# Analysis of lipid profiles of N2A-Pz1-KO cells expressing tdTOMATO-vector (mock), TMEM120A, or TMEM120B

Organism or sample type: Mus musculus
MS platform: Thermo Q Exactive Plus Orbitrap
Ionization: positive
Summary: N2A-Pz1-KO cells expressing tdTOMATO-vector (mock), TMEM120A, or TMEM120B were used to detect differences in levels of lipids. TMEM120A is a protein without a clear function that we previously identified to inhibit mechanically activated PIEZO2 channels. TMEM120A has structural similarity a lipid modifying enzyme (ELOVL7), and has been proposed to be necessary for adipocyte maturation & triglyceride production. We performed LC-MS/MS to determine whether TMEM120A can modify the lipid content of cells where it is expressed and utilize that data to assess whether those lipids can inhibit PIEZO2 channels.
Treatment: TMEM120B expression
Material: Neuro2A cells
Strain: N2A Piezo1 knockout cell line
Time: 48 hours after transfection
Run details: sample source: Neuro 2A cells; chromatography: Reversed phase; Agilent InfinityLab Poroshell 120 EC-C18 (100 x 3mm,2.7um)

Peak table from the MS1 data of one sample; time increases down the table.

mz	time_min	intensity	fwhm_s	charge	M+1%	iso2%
555.8889	6.16	1.9e5	137	1	17	-
377.1912	6.48	7.2e4	11	1	20	-
425.1561	6.52	3.1e5	14	-	-	-
420.2008	6.53	2.0e5	13	1	31	-
403.1745	6.53	1.7e5	16	-	-	-
426.1595	6.55	6.9e4	16	1	17	-
425.1352	6.61	2.8e5	12	1	27	9
354.9393	6.61	2.1e5	57	-	-	-
445.2324	6.61	2.1e5	10	-	-	-
448.2129	6.61	1.2e5	11	1	27	-
378.2115	6.61	9.1e4	12	1	24	-
460.2684	6.61	5.9e5	12	1	32	6
790.3781	6.61	1.1e5	7	1	53	15
360.9562	6.61	1.0e5	74	-	-	-
458.2335	6.61	7.9e4	10	1	35	16
418.2214	6.62	2.8e5	12	1	29	-
430.2024	6.62	1.7e5	11	-	-	-
385.1638	6.62	1.3e5	13	1	32	-
435.1577	6.62	9.1e4	11	1	25	-
413.1756	6.62	7.8e4	9	-	-	-
500.2803	6.63	1.5e5	12	-	-	-
369.1689	6.63	1.2e5	10	1	29	-
453.1682	6.63	6.9e4	9	-	-	-
446.2527	6.64	1.5e5	12	1	34	-
446.2372	6.68	8.5e4	33	1	20	-
302.1592	6.69	3.3e5	11	1	13	-
403.2796	6.69	1.0e5	11	1	25	-
389.2637	6.70	2.1e5	11	1	26	-
324.1411	6.71	9.5e4	11	-	-	-
332.9938	6.73	2.3e5	52	-	-	-
449.1481	6.75	1.1e5	11	1	23	-
350.9664	6.75	9.0e4	62	-	-	-
466.1748	6.77	2.6e5	12	1	23	-
348.9661	6.80	3.1e5	59	-	-	-
348.3102	6.85	1.1e5	11	1	19	-
498.2819	6.87	3.7e5	17	1	27	-
370.9116	6.92	2.0e5	59	-	-	-
316.2841	6.93	1.6e5	14	1	17	-
311.1849	6.97	2.0e5	12	1	19	-
456.2350	6.98	9.1e4	13	-	-	-
318.2995	6.99	4.9e5	12	1	20	-
356.2789	7.00	9.9e4	13	1	22	-
362.2873	7.01	1.5e5	12	1	19	-
370.2946	7.02	9.5e4	12	1	25	-
317.2840	7.03	2.7e5	12	1	13	73
361.2909	7.05	7.9e4	11	1	17	36
420.2009	7.06	1.9e5	12	1	23	-
359.2058	7.10	7.1e4	65	-	-	-
414.1121	7.12	1.1e5	47	-	-	-
331.0017	7.17	2.2e5	56	-	-	-
328.0108	7.21	7.1e4	58	-	-	-
416.1092	7.22	1.0e5	51	1	18	33
334.2944	7.28	1.0e5	11	1	18	-
594.1596	7.33	9.4e4	11	1	39	-
331.2996	7.33	8.5e4	38	-	-	-
333.1519	7.34	3.6e5	55	1	9	-
416.2423	7.34	3.1e5	48	-	-	-
334.2751	7.35	1.2e5	13	-	-	-
312.2498	7.36	7.8e4	10	1	22	-
332.2960	7.37	3.3e5	39	1	17	-
460.2685	7.38	5.3e5	11	1	29	5
516.3312	7.38	4.8e5	11	1	33	5
301.2844	7.38	6.4e5	12	1	20	-
437.1926	7.38	3.1e5	12	1	27	5
488.2998	7.38	2.1e5	11	1	29	-
306.2633	7.38	9.9e4	62	-	-	-
316.2647	7.38	8.1e4	12	-	-	-
417.2457	7.38	8.1e4	49	-	-	-
329.2291	7.41	7.6e4	51	-	-	-
354.2843	7.43	2.6e5	46	1	19	-
317.1716	7.44	7.3e4	21	1	22	-
324.2739	7.45	1.8e5	56	-	-	-
307.2473	7.46	2.2e5	63	1	21	-
358.2219	7.50	8.5e4	49	-	-	-
312.2198	7.55	7.2e4	4	-	-	-
312.2199	7.57	7.2e4	6	-	-	-
388.3051	7.62	9.9e4	13	-	-	-
431.2187	7.66	1.9e5	22	-	-	-
365.2769	7.66	1.3e5	11	1	14	-
343.2949	7.67	3.9e5	15	1	22	-
332.2789	7.67	8.2e4	33	-	-	-
474.2973	7.68	3.2e5	11	1	29	-
404.2190	7.68	2.8e5	11	1	19	-
409.1744	7.69	4.2e5	11	1	25	3
488.3129	7.69	3.7e5	11	1	28	4
409.2366	7.69	3.5e5	23	1	29	-
432.2501	7.69	1.9e5	11	-	-	-
484.2534	7.71	3.0e5	19	1	29	-
554.3317	7.72	7.6e4	19	1	34	-
366.2845	7.72	7.5e4	40	-	-	-
382.3156	7.73	3.6e5	40	-	-	-
568.3473	7.73	7.6e4	19	-	-	-
320.2426	7.76	1.1e5	35	-	-	-
383.3190	7.77	7.9e4	38	-	-	-
302.3048	7.79	3.8e5	12	-	-	-
440.2764	7.79	1.8e5	12	-	-	-
327.2134	7.79	1.2e5	33	1	18	-
322.2581	7.80	2.5e5	40	-	-	-
441.3713	7.80	1.4e5	13	1	24	-
470.3022	7.81	8.2e4	10	-	-	-
303.3081	7.82	8.3e4	12	-	-	-
456.3903	7.82	8.1e4	13	-	-	-
386.2083	7.82	7.6e4	9	1	22	-
616.1756	7.82	2.4e5	12	-	-	-
305.2317	7.82	1.3e5	25	-	-	-
370.2944	7.82	8.7e4	19	-	-	-
311.1257	7.83	1.9e5	16	-	-	-
361.2003	7.83	8.2e4	16	-	-	-
456.2864	7.83	7.8e4	9	-	-	-
455.3868	7.85	2.9e5	13	-	-	-
617.1790	7.85	1.0e5	11	1	20	-
369.1819	7.85	6.9e4	12	1	20	-
469.4026	7.86	2.0e5	13	1	28	-
310.2006	7.87	2.5e5	29	-	-	-
303.1413	7.88	9.8e4	25	-	-	-
330.2631	7.89	3.3e5	12	-	-	-
313.2367	7.89	1.1e5	13	-	-	-
335.2184	7.90	1.8e5	12	1	19	-
370.2579	7.91	9.4e4	18	1	33	-
328.0806	7.94	3.1e5	12	-	-	-
437.3728	7.94	2.4e5	12	1	32	-
429.2012	7.94	1.4e5	12	-	-	-
459.3547	7.94	1.2e5	11	1	23	-
302.1381	7.95	4.2e5	26	-	-	-
360.3271	7.95	1.2e5	28	-	-	-
428.1979	7.96	5.0e5	13	-	-	-
433.8877	7.96	2.5e5	23	-	-	-
349.0591	7.96	1.3e5	12	1	22	-
344.1039	7.96	1.1e5	13	-	-	-
446.9201	7.96	8.3e4	21	-	-	-
455.8695	7.97	1.2e5	20	-	-	-
468.8432	7.97	1.1e5	21	-	-	-
414.1820	7.98	5.1e5	13	1	26	-
307.0934	7.99	4.1e5	27	1	19	-
436.8784	7.99	2.4e5	22	-	-	-
429.8938	7.99	1.6e5	23	-	-	-
440.3572	7.99	1.3e5	23	-	-	-
450.2546	7.99	9.6e4	18	1	31	-
372.1352	7.99	7.8e4	12	-	-	-
475.9452	8.00	3.1e5	24	-	-	-
477.9422	8.00	2.5e5	24	-	-	-
414.3205	8.00	1.6e5	13	-	-	-
448.9172	8.00	1.5e5	22	-	-	-
451.8755	8.00	9.0e4	20	-	-	-
389.3728	8.00	7.8e4	7	-	-	-
473.9481	8.01	1.6e5	22	-	-	-
324.2501	8.02	2.4e5	12	1	23	-
330.1693	8.02	9.1e4	26	-	-	-
431.8907	8.02	3.0e5	23	-	-	-
500.2609	8.02	1.8e5	19	1	34	-
458.8602	8.03	1.4e5	21	-	-	-
349.1343	8.03	7.4e4	18	-	-	-
374.2527	8.04	7.0e4	16	-	-	-
456.8632	8.05	5.4e5	23	-	-	-
453.9049	8.05	1.3e5	23	-	-	-
542.3079	8.05	9.3e4	22	-	-	-
318.2395	8.05	7.2e4	19	-	-	-
479.9392	8.06	1.1e5	23	-	-	-
374.3254	8.06	1.0e5	11	-	-	-
338.2892	8.07	8.5e4	23	1	25	-
331.1872	8.08	1.3e5	17	-	-	-
432.2645	8.09	2.6e5	20	-	-	-
442.3363	8.09	1.2e5	8	-	-	-
435.8847	8.09	1.1e5	20	-	-	-
470.8403	8.09	9.7e4	19	-	-	-
436.2390	8.09	8.1e4	20	1	42	-
466.2919	8.11	1.2e5	18	-	-	-
441.3330	8.12	2.9e5	11	-	-	-
381.1090	8.12	1.4e5	20	-	-	-
389.2142	8.13	4.0e5	20	-	-	-
345.1599	8.13	2.3e5	21	-	-	-
707.2811	8.14	2.2e5	15	1	47	15
374.1952	8.14	1.8e5	19	1	25	-
461.9293	8.14	7.2e4	19	-	-	-
410.3104	8.14	7.0e4	21	-	-	-
367.1419	8.16	1.2e5	19	-	-	-
401.2063	8.16	8.2e4	23	-	-	-
446.2801	8.17	1.6e5	20	1	15	-
362.1866	8.17	1.5e5	18	-	-	-
329.3155	8.18	5.3e5	11	1	19	-
416.2667	8.18	1.1e5	12	-	-	-
553.2762	8.18	9.6e4	13	-	-	-
504.3190	8.18	9.2e4	11	1	27	-
350.1720	8.19	2.0e5	10	-	-	-
318.2995	8.19	1.5e5	18	-	-	-
352.1691	8.19	8.0e4	9	-	-	-
460.2928	8.20	1.4e5	12	1	22	-
310.2344	8.22	3.0e5	11	1	18	-
304.2475	8.22	7.5e4	15	-	-	-
330.2090	8.23	2.0e5	16	1	23	-
357.2603	8.23	1.7e5	20	-	-	-
335.1644	8.23	1.2e5	15	1	23	-
357.1463	8.23	1.1e5	18	-	-	-
335.2784	8.24	3.8e5	19	1	21	-
380.3361	8.25	1.1e5	13	-	-	-
518.2480	8.25	7.4e4	21	-	-	-
422.3831	8.26	1.5e5	16	-	-	-
501.4074	8.26	9.4e4	11	-	-	-
440.2669	8.26	8.5e4	8	-	-	-
528.4097	8.26	7.1e4	10	1	45	-
301.1767	8.29	3.9e5	14	-	-	-
353.3083	8.29	2.2e5	18	1	8	-
378.3567	8.32	5.4e5	17	-	-	-
302.1800	8.32	7.3e4	16	-	-	-
361.2721	8.33	4.2e5	11	-	-	-
392.3724	8.33	2.3e5	19	-	-	-
484.3834	8.33	1.2e5	8	-	-	-
436.3987	8.33	1.1e5	13	1	31	-
364.3411	8.33	1.1e5	12	1	21	-
317.1506	8.33	7.8e4	11	-	-	-
362.2757	8.35	1.3e5	11	-	-	-
483.2707	8.35	1.2e5	9	-	-	-
336.3100	8.36	2.3e5	19	-	-	-
379.3601	8.36	1.5e5	13	-	-	-
393.3756	8.36	6.9e4	12	-	-	-
358.3672	8.37	5.1e5	11	1	24	-
726.3524	8.37	1.9e5	12	1	30	-
303.2715	8.37	1.4e5	12	-	-	-
315.1948	8.37	1.4e5	11	-	-	-
417.3392	8.37	1.1e5	13	-	-	-
341.0930	8.38	1.1e5	11	-	-	-
620.4353	8.39	1.2e5	11	-	-	-
664.4615	8.39	9.0e4	16	-	-	-
725.3491	8.40	4.4e5	9	-	-	-
416.3360	8.40	3.6e5	14	-	-	-
440.3573	8.40	2.3e5	12	-	-	-
302.2682	8.40	6.3e5	16	-	-	-
313.2340	8.40	6.3e5	19	-	-	-
326.3773	8.40	4.0e5	11	-	-	-
354.2762	8.40	2.0e5	15	-	-	-
444.3075	8.40	1.4e5	13	-	-	-
544.3584	8.40	1.4e5	6	-	-	-
630.1909	8.40	9.4e4	9	-	-	-
464.3479	8.41	6.5e5	17	-	-	-
385.2088	8.41	4.8e5	16	-	-	-
323.2208	8.41	8.9e4	7	-	-	-
574.2763	8.41	8.4e4	22	-	-	-
605.2973	8.41	8.0e4	9	-	-	-
369.2948	8.41	7.2e4	9	-	-	-
334.3307	8.41	7.1e4	17	-	-	-
474.2799	8.42	3.4e5	11	-	-	-
526.2766	8.42	2.0e5	24	-	-	-
644.2874	8.42	1.2e5	13	-	-	-
623.3081	8.42	1.1e5	15	-	-	-
345.1597	8.42	8.7e4	2	-	-	-
401.1749	8.42	8.3e4	14	-	-	-
386.2890	8.42	6.8e4	10	-	-	-
638.3286	8.43	5.6e5	17	1	34	-
364.2283	8.43	2.5e5	13	-	-	-
315.3442	8.43	2.5e5	12	-	-	-
393.2667	8.43	2.2e5	7	-	-	-
327.3806	8.43	1.1e5	7	-	-	-
412.3413	8.43	8.7e4	10	-	-	-
326.2527	8.43	7.1e4	8	-	-	-
558.3738	8.44	7.7e4	11	-	-	-
759.3911	8.44	7.5e4	14	-	-	-
400.1805	8.45	2.2e5	13	-	-	-
408.2853	8.45	1.7e5	15	-	-	-
414.2628	8.45	1.1e5	11	-	-	-
665.2658	8.45	9.9e4	12	-	-	-
527.2800	8.45	9.0e4	8	-	-	-
745.4233	8.46	6.0e5	12	-	-	-
472.3388	8.46	2.3e5	12	-	-	-
367.2663	8.46	2.2e5	19	-	-	-
363.2131	8.46	2.2e5	10	-	-	-
328.2475	8.46	1.0e5	12	-	-	-
475.2834	8.46	1.0e5	9	-	-	-
312.2523	8.46	8.7e4	5	-	-	-
400.2472	8.46	8.5e4	13	-	-	-
572.2882	8.46	8.3e4	7	-	-	-
465.2062	8.46	3.7e5	15	1	25	-
643.2839	8.46	3.3e5	16	-	-	-
421.2314	8.46	2.5e5	15	1	31	-
300.2890	8.46	2.0e5	11	-	-	-
314.1459	8.46	1.8e5	8	-	-	-
360.2890	8.46	1.7e5	16	1	29	-
335.1244	8.46	1.2e5	9	-	-	-
314.2374	8.46	1.2e5	15	-	-	-
337.2728	8.46	1.2e5	7	-	-	-
662.3578	8.46	1.2e5	11	-	-	-
386.2107	8.46	8.5e4	10	-	-	-
380.2996	8.46	7.6e4	16	-	-	-
697.3177	8.46	7.5e4	7	-	-	-
738.4618	8.47	6.3e5	11	1	41	18
597.3022	8.47	2.4e5	13	-	-	-
302.1436	8.47	2.1e5	15	-	-	-
492.3075	8.47	2.0e5	18	-	-	-
393.3078	8.47	8.9e4	11	-	-	-
453.2601	8.47	8.8e4	5	-	-	-
397.3344	8.47	7.9e4	12	-	-	-
497.1433	8.47	7.4e4	13	-	-	-
391.2233	8.47	7.3e4	12	-	-	-
361.0025	8.47	6.9e4	9	-	-	-
368.2914	8.48	2.6e5	16	-	-	-
405.1852	8.48	2.4e5	13	1	23	-
419.2741	8.48	2.2e5	16	1	34	-
579.2917	8.48	1.8e5	15	-	-	-
409.2343	8.48	1.5e5	16	-	-	-
399.3288	8.48	1.3e5	15	-	-	-
475.1614	8.48	1.2e5	18	-	-	-
374.3431	8.48	9.8e4	9	-	-	-
301.2923	8.48	9.4e4	7	-	-	-
522.2817	8.49	4.4e5	15	1	27	-
629.4221	8.49	2.4e5	15	1	48	-
471.2706	8.49	1.5e5	10	-	-	-
305.1587	8.49	1.5e5	14	-	-	-
746.4257	8.49	1.5e5	8	-	-	-
532.3834	8.49	1.4e5	13	-	-	-
576.4093	8.49	1.3e5	12	-	-	-
460.3258	8.49	9.8e4	7	-	-	-
371.3260	8.50	2.9e5	12	-	-	-
396.3310	8.50	2.8e5	9	-	-	-
374.3047	8.50	1.4e5	14	-	-	-
420.2945	8.51	6.2e5	16	1	22	-
546.2816	8.51	5.2e5	12	1	31	-
324.2162	8.51	3.0e5	18	1	30	-
381.2552	8.51	1.7e5	12	-	-	-
673.4483	8.51	1.3e5	13	-	-	-
854.5813	8.51	1.2e5	9	-	-	-
476.3572	8.51	1.0e5	13	-	-	-
465.3502	8.51	1.0e5	11	-	-	-
313.1426	8.52	5.4e5	14	-	-	-
398.3255	8.52	3.7e5	15	-	-	-
781.4455	8.52	1.6e5	9	1	38	-
371.1620	8.52	1.2e5	11	-	-	-
446.3106	8.52	8.0e4	6	-	-	-
488.3580	8.53	1.1e5	21	-	-	-
482.4042	8.53	6.9e4	5	-	-	-
661.3544	8.53	2.3e5	12	-	-	-
352.2475	8.53	1.4e5	12	-	-	-
430.2826	8.53	9.8e4	7	-	-	-
372.3293	8.53	8.6e4	12	-	-	-
765.3987	8.53	7.1e4	9	-	-	-
382.3152	8.54	7.6e4	8	-	-	-
380.2785	8.55	5.4e5	19	1	25	-
592.2635	8.55	9.7e4	11	-	-	-
518.3346	8.55	9.3e4	8	-	-	-
360.3620	8.55	9.1e4	10	-	-	-
510.2817	8.55	8.5e4	13	-	-	-
653.9984	8.55	6.9e4	11	-	-	-
810.5554	8.56	1.8e5	11	1	56	-
767.5328	8.56	1.2e5	10	-	-	-
474.3080	8.56	9.6e4	11	-	-	-
576.2920	8.57	1.1e5	8	-	-	-
337.1975	8.57	7.3e4	10	-	-	-
450.2955	8.57	7.1e4	5	-	-	-
550.2762	8.58	2.4e5	33	-	-	-
389.1107	8.58	1.1e5	11	-	-	-
344.2246	8.59	2.8e5	11	-	-	-
349.1801	8.59	1.4e5	11	-	-	-
766.5295	8.59	2.5e5	12	-	-	-
444.3314	8.60	8.6e4	16	-	-	-
491.2930	8.61	3.2e5	14	-	-	-
332.3152	8.61	1.8e5	14	-	-	-
386.3255	8.61	7.3e4	10	-	-	-
723.5069	8.62	1.4e5	11	1	29	-
359.2551	8.62	8.6e4	16	-	-	-
305.2469	8.63	1.6e5	25	-	-	-
556.4410	8.64	1.6e5	12	-	-	-
310.2344	8.64	1.2e5	10	-	-	-
722.5035	8.65	2.7e5	12	-	-	-
306.2421	8.65	1.5e5	10	1	29	-
647.3179	8.65	6.9e4	11	1	37	-
319.2236	8.65	4.9e5	16	-	-	-
336.2737	8.65	1.2e5	18	-	-	-
551.2799	8.66	7.9e4	19	-	-	-
426.2607	8.67	5.4e5	12	1	23	-
555.2919	8.67	3.4e5	11	1	30	-
322.2945	8.67	2.6e5	19	-	-	-
573.3019	8.68	5.3e5	10	1	24	4
570.3392	8.68	5.2e5	23	-	-	-
450.2606	8.68	1.3e5	21	-	-	-
320.2270	8.68	9.7e4	16	-	-	-
322.2735	8.69	2.1e5	19	1	28	-
552.2924	8.69	1.2e5	32	-	-	-
820.5975	8.69	8.5e4	12	-	-	-
515.4233	8.69	7.0e4	20	-	-	-
394.3157	8.69	6.8e4	27	-	-	-
678.4773	8.70	4.0e5	12	1	41	12
512.4150	8.70	2.5e5	14	-	-	-
392.3515	8.70	8.2e4	14	-	-	-
400.3050	8.70	7.9e4	13	-	-	-
302.3047	8.70	7.5e4	13	-	-	-
572.2974	8.71	6.4e5	13	-	-	-
442.3520	8.71	3.8e5	16	-	-	-
595.2840	8.71	9.4e4	12	-	-	-
640.3447	8.72	1.7e5	17	1	36	-
571.3427	8.72	1.7e5	23	1	33	-
356.3516	8.72	3.0e5	17	-	-	-
363.2885	8.72	2.7e5	11	1	27	-
311.2575	8.72	2.4e5	16	-	-	-
592.3212	8.72	9.6e4	17	1	30	-
419.3150	8.72	8.8e4	20	-	-	-
305.2679	8.73	1.5e5	16	-	-	-
443.3555	8.74	1.0e5	13	-	-	-
513.4186	8.74	7.7e4	10	-	-	-
364.2320	8.74	7.0e4	8	-	-	-
459.2496	8.75	1.2e5	15	1	26	-
446.3642	8.75	6.8e4	7	-	-	-
634.4513	8.76	5.2e5	13	1	36	8
